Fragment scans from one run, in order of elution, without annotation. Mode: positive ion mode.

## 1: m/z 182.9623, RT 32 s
134.9990 | 100 / 162.9940 | 74 / 153.0096 | 34 / 172.9783 | 22 / 113.9638 | 16 / 144.9832 | 11 / 116.9883 | 9 / 131.9743 | 6 / 142.0351 | 5 / 160.0458 | 5 / 141.9588 | 3 / 148.0597 | 3 / 166.0711 | 2 / 105.0033 | 2

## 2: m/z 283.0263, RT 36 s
218.9838 | 100 / 260.0103 | 55 / 200.9731 | 27 / 232.0155 | 25 / 241.9997 | 13 / 190.9887 | 7 / 214.0049 | 3

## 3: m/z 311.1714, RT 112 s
293.1613 | 100 / 311.1689 | 69 / 122.0713 | 41 / 123.0791 | 23 / 136.0759 | 15 / 293.1151 | 9 / 153.1026 | 8 / 263.1519 | 5 / 148.0870 | 3 / 124.0759 | 3 / 265.1192 | 3 / 81.0451 | 3 / 294.0979 | 3 / 248.0921 | 3 / 275.1419 | 2 / 247.1084 | 2 / 275.1045 | 2 / 249.1235 | 2

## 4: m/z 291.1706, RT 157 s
291.1737 | 100 / 273.1601 | 95 / 255.1494 | 80 / 240.1264 | 28 / 273.1245 | 28 / 226.1106 | 28 / 273.0926 | 12 / 227.1178 | 7 / 187.1234 | 6 / 247.1448 | 5 / 191.0829 | 4 / 150.9130 | 4 / 253.1352 | 4 / 171.1156 | 4 / 199.1102 | 3 / 143.0850 | 3 / 131.0860 | 3 / 163.0756 | 3

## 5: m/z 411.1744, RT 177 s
411.1749 | 100 / 393.1660 | 15 / 393.1239 | 15 / 376.1058 | 9 / 365.1313 | 9 / 394.1132 | 9 / 348.1087 | 8 / 347.1171 | 8 / 330.0997 | 7 / 287.0926 | 7 / 229.0865 | 7 / 375.1103 | 7 / 329.1407 | 7 / 329.1035 | 7 / 243.1008 | 7 / 358.1343 | 7 / 394.1584 | 7 / 376.1476 | 6

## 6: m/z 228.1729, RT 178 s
100.1121 | 100 / 101.1154 | 91 / 210.1681 | 63 / 83.0857 | 4 / 84.0890 | 4

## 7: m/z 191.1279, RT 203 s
87.0442 | 100 / 115.0755 | 53 / 97.0650 | 38 / 105.0548 | 15 / 75.0444 | 9 / 147.0916 | 7 / 173.0239 | 4 / 87.0807 | 3 / 146.0602 | 3 / 145.1011 | 3 / 79.0545 | 2

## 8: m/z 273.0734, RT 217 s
163.0279 | 100 / 119.0014 | 21 / 181.0379 | 14 / 145.0177 | 14 / 100.9910 | 9 / 209.0806 | 7 / 191.1066 | 7 / 255.0529 | 6 / 151.0754 | 6 / 228.1787 | 6 / 121.0647 | 5 / 163.0750 | 5 / 167.0701 | 5 / 105.0697 | 5 / 209.1170 | 4 / 227.0897 | 4 / 97.0648 | 4 / 181.0856 | 4

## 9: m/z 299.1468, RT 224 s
299.1462 | 100 / 282.1338 | 12 / 95.0492 | 11 / 235.0960 | 9 / 135.0804 | 8 / 189.0909 | 7 / 145.1011 | 6 / 207.1015 | 6 / 149.0959 | 5 / 217.0859 | 5 / 193.0858 | 5 / 105.0699 | 5 / 221.0812 | 5 / 175.0755 | 5 / 191.1059 | 5 / 161.0963 | 5 / 281.1357 | 5 / 107.0852 | 5

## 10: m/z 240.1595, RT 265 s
204.1386 | 100 / 222.1488 | 97 / 240.1581 | 53 / 223.0970 | 26 / 145.1013 | 25 / 96.0809 | 23 / 222.1147 | 16 / 81.0701 | 14 / 79.0545 | 12 / 159.1171 | 12 / 176.1435 | 11 / 126.0914 | 11 / 180.1384 | 11 / 93.0701 | 10 / 107.0855 | 10 / 194.1542 | 10 / 152.1071 | 9 / 94.0653 | 9

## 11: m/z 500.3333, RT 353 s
210.1490 | 100 / 114.0914 | 69 / 500.3388 | 59 / 482.3225 | 43 / 256.1555 | 35 / 337.2130 | 31 / 224.1285 | 31 / 182.1539 | 28 / 228.1599 | 26 / 129.0910 | 23 / 206.1177 | 19 / 96.0808 | 18 / 245.1868 | 16 / 100.1123 | 15 / 128.0704 | 15 / 447.1635 | 11 / 209.1650 | 11 / 355.2221 | 11

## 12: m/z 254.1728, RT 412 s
254.1729 | 100 / 149.0235 | 84 / 89.0598 | 29 / 222.1484 | 7 / 213.1471 | 6 / 237.1493 | 6 / 219.1381 | 6 / 237.0762 | 3 / 177.0914 | 3 / 236.1678 | 3 / 236.1363 | 3 / 93.0698 | 3 / 219.1018 | 3 / 133.1014 | 2 / 177.1281 | 2 / 99.0439 | 2 / 237.1118 | 2 / 159.1163 | 2

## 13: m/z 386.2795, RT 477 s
193.1419 | 100 / 194.1447 | 93 / 192.1385 | 47 / 195.1472 | 40 / 120.0526 | 29 / 119.0493 | 26 / 121.0551 | 15 / 122.0571 | 4 / 100.0758 | 2

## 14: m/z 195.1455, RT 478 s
195.1474 | 100 / 122.0572 | 53 / 121.0552 | 52 / 120.0526 | 19 / 137.0962 | 2 / 110.0682 | 2 / 102.0800 | 2 / 119.0495 | 2 / 101.0792 | 2 / 103.0834 | 2 / 89.0597 | 2 / 135.1170 | 2 / 107.0854 | 1 / 92.0576 | 1 / 111.0716 | 1 / 109.0650 | 1 / 93.0701 | 1 / 93.0610 | 1

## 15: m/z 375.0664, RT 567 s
98.9843 | 100 / 315.1086 | 15 / 174.9921 | 15 / 254.0007 | 11 / 176.9898 | 11 / 175.9959 | 8 / 95.0858 | 6 / 177.9927 | 6 / 252.9972 | 6 / 145.1016 | 5 / 119.0853 | 5 / 172.1337 | 4 / 330.0080 | 4 / 133.1006 | 4 / 357.2392 | 4 / 252.0040 | 4 / 81.0700 | 3 / 107.0855 | 3

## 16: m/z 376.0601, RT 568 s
98.9843 | 100 / 176.9894 | 25 / 174.9920 | 12 / 252.9980 | 11 / 209.1177 | 7 / 135.0806 | 7 / 331.0030 | 6 / 254.9953 | 5 / 358.3123 | 4 / 109.1014 | 4 / 100.9888 | 3 / 95.0857 | 3 / 313.1799 | 3 / 331.1895 | 3 / 83.0858 | 3 / 295.1683 | 3 / 97.0648 | 3 / 103.0543 | 3

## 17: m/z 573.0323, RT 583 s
125.0000 | 100 / 169.0263 | 60 / 245.0344 | 11 / 267.0033 | 8 / 98.9843 | 7 / 343.0114 | 5 / 247.0314 | 4 / 421.0167 | 3 / 419.0193 | 3 / 201.0081 | 3 / 497.0246 | 3

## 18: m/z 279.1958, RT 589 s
261.1853 | 100 / 203.1434 | 72 / 279.1995 | 53 / 95.0856 | 31 / 243.1746 | 29 / 121.1014 | 24 / 109.1015 | 22 / 119.0859 | 21 / 159.1171 | 20 / 237.1285 | 20 / 185.1326 | 18 / 93.0700 | 18 / 85.0650 | 18 / 201.1645 | 17 / 107.0855 | 16 / 147.1170 | 16 / 145.1017 | 15 / 133.1016 | 15

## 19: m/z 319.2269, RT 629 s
319.2250 | 100 / 301.2159 | 49 / 133.1012 | 28 / 95.0856 | 26 / 107.0855 | 23 / 173.1318 | 23 / 145.1015 | 21 / 119.0857 | 18 / 109.1013 | 17 / 147.1171 | 17 / 81.0700 | 16 / 191.1432 | 16 / 93.0700 | 16 / 135.1167 | 15 / 121.1012 | 15 / 283.2061 | 14 / 159.1171 | 14 / 273.2207 | 13

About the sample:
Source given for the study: environmental samples
Acquired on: Q Exactive
Sample: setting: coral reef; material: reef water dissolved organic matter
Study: Moorea2021 Diel PearlJam Recharge
